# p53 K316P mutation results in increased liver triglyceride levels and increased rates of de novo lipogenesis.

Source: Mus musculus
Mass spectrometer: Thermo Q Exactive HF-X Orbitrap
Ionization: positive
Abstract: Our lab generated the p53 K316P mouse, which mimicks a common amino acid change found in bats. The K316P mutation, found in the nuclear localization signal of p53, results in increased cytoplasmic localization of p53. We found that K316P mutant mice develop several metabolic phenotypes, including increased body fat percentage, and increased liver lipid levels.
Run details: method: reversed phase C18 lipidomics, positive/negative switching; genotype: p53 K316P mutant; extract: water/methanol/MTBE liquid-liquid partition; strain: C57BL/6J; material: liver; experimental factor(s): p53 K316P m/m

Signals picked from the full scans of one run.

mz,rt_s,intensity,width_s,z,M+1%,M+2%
459.249,91,1.2e6,14,1,29,-
495.380,91,4.8e5,28,-,-,-
415.211,92,2.6e7,14,1,27,5
437.193,92,1.1e7,16,1,25,4
432.238,92,2.0e6,14,1,25,-
516.332,92,1.6e6,14,1,35,-
259.206,92,1.1e6,40,-,-,-
514.316,92,9.9e5,14,1,36,-
551.403,92,4.6e5,24,-,-,-
292.225,94,6.4e6,23,-,-,-
252.232,94,3.5e6,18,-,-,-
276.232,94,1.7e6,20,-,-,-
289.227,94,1.5e6,12,-,-,-
502.316,94,1.3e6,14,-,-,-
519.377,94,1.3e6,35,-,-,-
504.349,94,6.8e5,26,-,-,-
324.251,94,6.5e5,16,-,-,-
308.199,94,6.3e5,20,-,-,-
281.138,94,6.2e5,15,-,-,-
497.395,94,5.1e5,32,-,-,-
483.379,95,1.1e6,28,-,-,-
354.241,98,1.8e6,19,1,27,-
247.206,98,8.5e5,28,-,-,-
336.251,99,2.8e7,25,1,20,-
268.227,99,8.2e6,17,1,17,-
251.201,99,4.3e6,15,1,19,-
306.183,99,1.2e6,17,1,19,-
521.393,99,1.2e6,27,1,35,-
217.195,99,8.8e5,31,-,-,-
253.236,99,6.7e5,18,-,-,-
311.258,99,5.5e5,18,-,-,-
435.358,99,5.0e5,28,-,-,-
290.209,100,1.2e7,17,1,18,-
314.269,100,1.8e6,23,1,25,-
235.206,100,1.1e6,25,1,24,-
293.229,100,1.1e6,24,-,-,-
233.190,100,1.1e6,19,1,21,-
331.130,100,1.0e6,15,-,-,-
409.175,100,6.0e5,15,1,31,-
344.279,100,5.9e5,13,-,-,-
369.348,100,4.3e5,46,-,-,-
387.193,101,2.8e6,15,1,22,-
223.206,101,1.1e6,17,1,22,-
299.258,101,7.2e5,18,-,-,-
414.373,101,6.3e5,15,-,-,-
481.400,101,5.4e5,26,-,-,-
274.235,101,4.9e5,15,-,-,-
471.379,101,4.3e5,22,-,-,-
453.369,103,8.7e5,22,1,34,-
369.182,103,5.0e5,13,-,-,-
338.267,104,2.7e7,18,1,19,2
322.293,104,1.4e6,17,1,22,-
320.277,104,1.1e6,22,-,-,-
449.373,104,1.1e6,36,1,36,-
329.220,104,7.9e5,17,1,21,-
205.195,104,7.2e5,18,-,-,-
317.212,104,7.1e5,16,-,-,-
491.383,104,6.1e5,27,1,42,-
535.409,104,6.1e5,27,1,35,-
278.248,105,6.9e6,22,-,-,-
298.274,105,6.4e6,18,1,20,-
507.377,105,5.3e6,24,1,32,-
316.285,105,1.5e6,17,1,21,-
270.243,105,1.3e6,24,-,-,-
253.253,105,1.2e6,17,-,-,-
254.248,105,1.1e6,23,-,-,-
485.395,105,1.1e6,22,1,24,-
281.247,105,1.1e6,20,1,17,-
341.305,105,1.0e6,20,-,-,-
494.345,105,7.3e5,23,-,-,-
305.259,105,5.8e5,16,-,-,-
477.367,105,4.6e5,28,1,36,-
506.345,105,4.6e5,26,-,-,-
294.243,106,9.5e6,34,1,19,-
277.216,106,8.3e6,38,1,20,-
467.385,106,2.3e6,23,1,42,-
306.240,106,1.5e6,16,-,-,-
230.248,106,1.2e6,16,1,17,-
508.361,106,1.2e6,27,-,-,-
533.393,106,8.2e5,31,-,-,-
447.319,106,6.9e5,15,1,29,-
433.379,106,6.5e5,28,-,-,-
432.347,106,4.5e5,31,-,-,-
316.225,108,1.3e7,18,1,19,-
249.221,108,1.2e6,26,-,-,-
266.248,108,1.1e6,19,1,20,-
517.361,108,1.0e6,54,-,-,-
332.199,108,8.3e5,19,1,33,-
627.471,108,6.8e5,19,-,-,-
304.300,108,5.7e5,14,-,-,-
265.216,109,1.2e6,18,-,-,-
370.295,109,8.9e5,16,1,26,-
300.251,109,8.3e5,17,-,-,-
304.225,110,3.5e6,17,1,20,-
587.478,110,5.5e5,22,1,35,-
231.211,110,4.4e5,33,-,-,-
342.264,111,4.8e5,23,-,-,-
399.193,111,4.6e5,13,-,-,-
282.243,113,2.2e6,17,1,24,-
364.246,113,1.4e6,19,-,-,-
454.353,113,1.3e6,24,-,-,-
428.389,113,6.8e5,28,1,39,-
461.335,116,1.5e6,33,1,33,-
616.177,116,1.0e6,15,1,38,-
414.322,116,8.0e5,15,-,-,-
263.237,117,1.7e7,23,1,19,2
245.226,117,7.0e6,23,1,23,-
336.230,117,2.8e6,30,1,21,-
304.282,117,1.9e6,23,1,21,-
617.521,117,8.4e5,22,1,44,-
560.523,117,7.4e5,18,-,-,-
396.311,117,7.3e5,14,-,-,-
286.272,117,7.0e5,23,-,-,-
595.541,118,5.6e5,13,-,-,-
468.369,119,2.3e6,26,1,30,-
531.377,119,7.4e5,59,-,-,-
297.243,121,2.0e6,22,1,25,-
593.526,121,6.5e5,19,1,59,-
209.154,121,5.6e5,24,-,-,-
302.267,122,1.0e7,21,1,19,-
334.214,122,9.2e6,29,-,-,-
339.289,122,4.8e6,19,1,38,-
542.324,122,2.6e6,14,1,27,-
355.332,122,7.7e5,24,1,26,-
597.518,122,5.4e5,17,1,60,-
395.363,122,5.3e5,32,-,-,-
422.327,123,1.0e6,18,1,30,-
384.367,123,7.6e5,25,-,-,-
218.706,123,6.0e5,28,-,-,-
301.266,124,9.3e5,21,-,-,-
440.337,124,8.8e5,18,1,33,-
487.351,124,5.2e5,37,-,-,-
591.510,126,1.3e6,17,1,38,-
397.379,127,3.7e6,25,1,25,-
212.201,127,4.3e5,32,-,-,-
251.237,128,1.6e7,19,1,18,-
613.492,128,6.3e6,19,1,43,-
615.507,128,2.7e6,22,1,46,-
559.520,128,1.8e6,18,-,-,-
282.270,128,9.7e5,23,-,-,-
336.212,128,7.3e5,26,-,-,-
262.253,128,5.7e5,22,-,-,-
341.317,128,4.6e5,29,-,-,-
344.256,128,4.4e5,29,-,-,-
261.221,130,1.4e7,21,1,21,-
243.211,130,4.0e6,24,1,19,-
383.363,130,3.0e6,25,-,-,-
320.247,130,2.9e6,23,-,-,-
335.218,130,1.9e6,27,-,-,-
430.404,130,1.3e6,22,1,28,-
482.384,130,8.1e5,21,-,-,-
219.211,130,6.6e5,26,-,-,-
233.226,131,8.0e6,20,1,15,-
518.324,131,3.8e6,18,1,26,9
399.251,131,5.1e5,17,-,-,-
372.311,132,2.9e6,14,1,21,-
428.353,135,4.8e5,10,-,-,-
446.399,136,7.2e5,26,-,-,-
491.325,136,6.8e5,24,1,46,-
475.351,138,4.6e6,25,1,31,-
590.322,138,1.8e6,16,1,31,-
332.256,138,1.1e6,27,1,25,80
472.342,138,7.9e5,16,1,39,-
550.329,138,4.4e5,17,-,-,-
554.490,138,4.3e5,26,-,-,-
398.327,139,6.2e6,19,1,28,4
854.585,139,8.1e5,14,1,51,-
310.274,139,5.1e5,36,-,-,-
258.279,141,5.1e5,20,-,-,-
468.309,142,2.1e6,18,1,22,-
810.558,142,1.2e6,24,1,51,-
501.366,142,4.7e5,31,-,-,-
416.337,143,1.2e6,14,1,24,-
332.331,143,8.7e5,35,-,-,-
226.217,143,7.9e5,19,-,-,-
766.531,144,1.8e6,24,1,47,16
253.253,144,1.1e6,27,1,21,-
322.272,144,1.1e6,23,-,-,-
299.258,144,8.3e5,25,1,25,-
316.240,144,7.6e5,19,-,-,-
358.229,144,5.9e5,18,-,-,-
276.232,144,4.4e5,26,-,-,-
298.274,146,7.5e6,26,1,21,3
448.342,146,4.8e6,17,1,29,6
526.293,146,2.3e6,18,1,34,-
385.274,146,1.2e6,21,1,27,-
341.305,146,1.1e6,31,-,-,-
526.329,146,9.1e5,18,1,32,-
425.215,147,6.2e6,18,1,25,4
566.322,147,5.2e6,17,1,32,-
722.505,147,2.2e6,24,1,54,14
356.233,147,1.6e6,19,-,-,-
441.189,147,1.2e6,18,1,22,-
582.296,147,1.1e6,14,1,29,-
403.233,147,1.1e6,17,1,22,-
507.248,147,7.8e5,12,1,20,-
308.295,147,7.0e5,25,1,31,-
603.472,147,5.7e5,46,1,40,-
1063.673,147,5.0e5,11,1,67,-
489.367,149,1.2e7,25,1,28,-
334.272,149,5.0e5,34,-,-,-
649.513,149,4.5e5,26,-,-,-
494.324,151,1.6e7,19,1,26,4
678.479,151,3.1e6,23,1,69,20
505.340,151,2.2e6,25,1,28,-
281.248,151,1.4e6,20,-,-,-
442.368,151,9.4e5,11,1,28,-
307.263,151,8.6e5,23,-,-,-
650.496,151,6.0e5,19,-,-,-
512.335,151,5.6e5,18,-,-,-
516.307,151,5.3e5,20,-,-,-
605.488,151,4.5e5,51,-,-,-
424.342,153,1.6e7,14,1,27,3
542.322,153,9.2e6,14,1,31,-
634.453,153,3.4e6,22,1,50,15
570.356,153,3.0e6,15,1,34,9
590.427,153,3.0e6,22,1,35,9
503.382,153,2.8e6,30,1,35,-
442.353,153,2.1e6,18,1,30,-
558.296,153,2.0e6,14,1,31,-
290.269,153,9.4e5,300,-,-,-
339.301,153,7.3e5,18,1,19,-
642.247,153,6.1e5,8,1,29,-
491.373,153,6.1e5,21,-,-,-
342.311,153,5.7e5,26,-,-,-
526.433,153,5.5e5,23,1,36,-
568.505,153,5.2e5,23,1,36,-
1039.671,153,5.1e5,9,1,71,-
511.422,153,5.0e5,25,-,-,-
657.505,153,4.7e5,31,-,-,-
346.272,154,2.8e6,23,1,22,-
502.329,154,1.8e6,14,1,29,-
483.249,154,1.3e6,14,1,23,-
324.290,154,1.3e6,22,1,30,-
645.483,154,9.8e5,44,-,-,-
574.259,154,4.5e5,14,-,-,-
491.383,154,4.4e5,23,1,37,-
502.293,155,2.7e6,18,1,30,6
361.274,155,1.7e6,18,1,26,-
348.288,155,1.6e6,21,1,23,-
661.479,155,7.8e5,47,-,-,-
302.246,157,4.4e5,22,-,-,-
546.400,160,2.2e6,22,1,36,-
502.374,160,1.6e6,21,-,-,-
337.274,161,7.1e5,22,-,-,-
478.293,162,6.1e5,14,1,27,-
519.357,162,4.6e5,27,-,-,-
458.348,167,7.4e5,20,1,32,-
450.358,168,1.1e6,18,1,33,-
419.277,169,4.3e5,18,-,-,-
546.356,170,1.3e7,20,1,33,6
482.325,170,1.5e6,19,1,27,-
282.279,172,3.8e6,26,1,18,-
278.248,179,2.6e6,23,1,20,-
261.222,179,1.5e6,24,1,20,-
508.341,179,6.9e5,21,1,30,-
365.194,183,5.4e5,16,1,24,-
400.342,188,2.0e7,17,1,23,3
517.398,188,1.3e6,30,1,34,-
341.268,188,5.5e5,17,-,-,-
476.373,189,8.7e5,19,-,-,-
302.305,189,5.1e5,12,-,-,-
376.319,190,1.8e6,24,-,-,-
572.372,190,1.4e6,10,1,33,-
682.344,190,1.1e6,22,-,-,-
587.477,190,7.2e5,106,-,-,-
914.541,190,6.8e5,10,-,-,-
614.484,190,5.4e5,14,-,-,-
418.329,190,4.8e5,20,-,-,-
284.295,192,7.0e5,12,-,-,-
378.336,192,6.1e5,22,-,-,-
606.470,192,5.6e5,8,-,-,-
879.742,192,4.5e5,45,-,-,-
228.232,193,1.5e7,14,1,15,-
864.530,193,2.0e6,10,1,77,22
1926.928,193,6.5e5,11,-,-,-
902.815,193,5.4e5,12,-,-,-
674.507,193,5.1e5,58,-,-,-
256.300,195,5.6e5,14,-,-,-
746.561,195,4.8e5,11,-,-,-
241.235,195,4.6e5,14,-,-,-
426.358,196,3.1e7,15,1,28,5
512.416,196,6.4e5,157,-,-,-
788.609,196,5.0e5,12,-,-,-
367.284,198,7.4e5,11,-,-,-
619.466,198,5.7e5,17,-,-,-
336.326,199,7.5e5,23,-,-,-
480.336,199,7.0e5,20,-,-,-
375.306,199,6.8e5,26,-,-,-
544.337,200,5.4e6,19,1,32,-
504.345,200,1.5e6,19,-,-,-
560.311,200,1.2e6,14,-,-,-
358.368,200,4.3e5,17,-,-,-
1039.671,201,1.3e6,8,1,54,-
632.507,201,1.2e6,37,-,-,-
641.510,201,1.1e6,26,-,-,-
485.263,201,9.0e5,10,-,-,-
580.360,201,8.1e5,20,-,-,-
552.384,201,7.2e5,16,-,-,-
286.310,201,6.6e5,18,-,-,-
556.442,201,6.1e5,137,-,-,-
365.278,201,4.6e5,26,-,-,-
991.672,203,3.3e7,8,1,53,17
478.329,203,1.6e7,17,1,31,-
459.248,203,1.1e7,10,1,22,-
534.296,203,1.1e7,11,1,24,10
1013.654,203,6.9e6,8,1,53,15
1017.687,203,5.3e6,10,1,64,19
1024.731,203,2.8e6,8,1,55,-
313.274,203,2.1e6,22,-,-,-
596.263,203,1.4e6,10,-,-,-
502.347,203,1.2e6,8,-,-,-
258.110,203,1.0e6,14,-,-,-
1132.637,203,1.0e6,10,-,-,-
760.579,203,9.1e5,12,-,-,-
475.222,203,8.6e5,14,-,-,-
550.259,203,8.4e5,7,-,-,-
403.284,203,7.8e5,17,-,-,-
496.547,203,7.3e5,8,-,-,-
606.377,203,5.6e5,16,-,-,-
1154.619,204,3.1e6,8,1,65,-
507.488,204,1.9e6,12,1,38,-
352.321,204,1.8e6,20,1,27,-
618.246,204,1.6e6,20,-,-,-
218.707,204,1.4e6,22,-,-,-
496.139,204,1.1e6,15,-,-,-
1045.591,204,1.1e6,8,-,-,-
219.211,204,9.5e5,16,-,-,-
218.712,204,8.9e5,15,-,-,-
580.293,204,8.2e5,18,-,-,-
444.369,204,6.7e5,16,-,-,-
663.245,204,6.2e5,18,-,-,-
502.390,204,5.2e5,14,-,-,-
360.362,204,4.7e5,8,-,-,-
625.516,204,4.5e5,33,-,-,-
254.248,206,2.0e7,16,1,16,2
890.546,206,1.5e7,15,1,60,17
374.303,206,2.1e6,29,-,-,-
337.024,206,1.7e6,11,-,-,-
634.500,206,1.2e6,29,-,-,-
641.298,206,1.2e6,11,1,35,-
335.294,206,1.2e6,23,-,-,-
594.376,206,1.1e6,16,1,51,-
237.221,206,1.1e6,16,-,-,-
684.340,206,8.3e5,22,-,-,-
632.484,206,8.3e5,40,-,-,-
511.389,206,8.1e5,19,-,-,-
570.456,206,7.2e5,23,-,-,-
711.502,206,6.7e5,7,-,-,-
633.489,206,6.2e5,25,-,-,-
679.464,206,4.5e5,32,-,-,-
654.332,207,3.4e7,21,1,37,9
913.451,207,2.9e7,12,1,77,28
697.362,207,1.8e7,21,1,44,11
700.314,207,1.5e7,22,1,44,12
1295.586,207,1.4e7,8,1,70,35
1290.631,207,1.4e7,7,1,74,30
738.426,207,1.4e7,22,1,44,12
724.410,207,1.3e7,21,1,41,10
1273.604,207,1.3e7,7,1,70,27
675.261,207,1.1e7,22,1,35,14
525.181,207,5.3e6,19,1,26,-
681.343,207,5.2e6,23,-,-,-
393.086,207,3.5e6,11,1,19,-
736.409,207,2.0e6,22,1,55,-
678.331,207,1.8e6,11,1,37,-
1931.889,207,1.6e6,7,1,136,-
1926.928,207,1.6e6,6,1,127,-
1609.284,207,1.6e6,5,-,-,-
1291.133,207,1.4e6,4,-,-,-
1311.564,207,1.4e6,8,1,75,-
1609.782,207,1.3e6,4,-,-,-
1293.109,207,1.1e6,5,-,-,-
623.500,207,8.6e5,22,-,-,-
630.469,207,7.2e5,39,-,-,-
977.436,207,6.2e5,5,2,127,-
620.392,207,5.9e5,10,-,-,-
668.347,207,5.9e5,23,-,-,-
696.381,209,4.1e6,14,-,-,-
682.364,209,4.0e6,8,1,39,-
663.492,209,2.6e6,41,1,43,-
452.373,209,2.3e6,15,1,40,-
551.381,209,1.9e6,21,-,-,-
710.395,209,1.8e6,23,1,49,-
695.357,209,1.4e6,23,-,-,-
1296.088,209,1.1e6,5,-,-,-
642.513,209,6.2e5,22,-,-,-
631.503,210,3.2e6,50,-,-,-
633.517,210,1.6e6,37,-,-,-
526.431,210,7.1e5,29,-,-,-
528.393,211,3.2e6,19,-,-,-
916.561,211,2.8e6,8,1,54,16
548.372,212,2.5e6,25,1,38,15
454.293,214,4.5e6,18,1,22,-
533.504,214,6.5e5,14,1,42,-
476.275,214,6.5e5,12,1,33,-
498.257,214,4.9e5,10,-,-,-
242.248,217,3.7e6,22,1,17,-
643.513,217,4.3e5,13,-,-,-
487.353,222,4.2e6,18,1,24,5
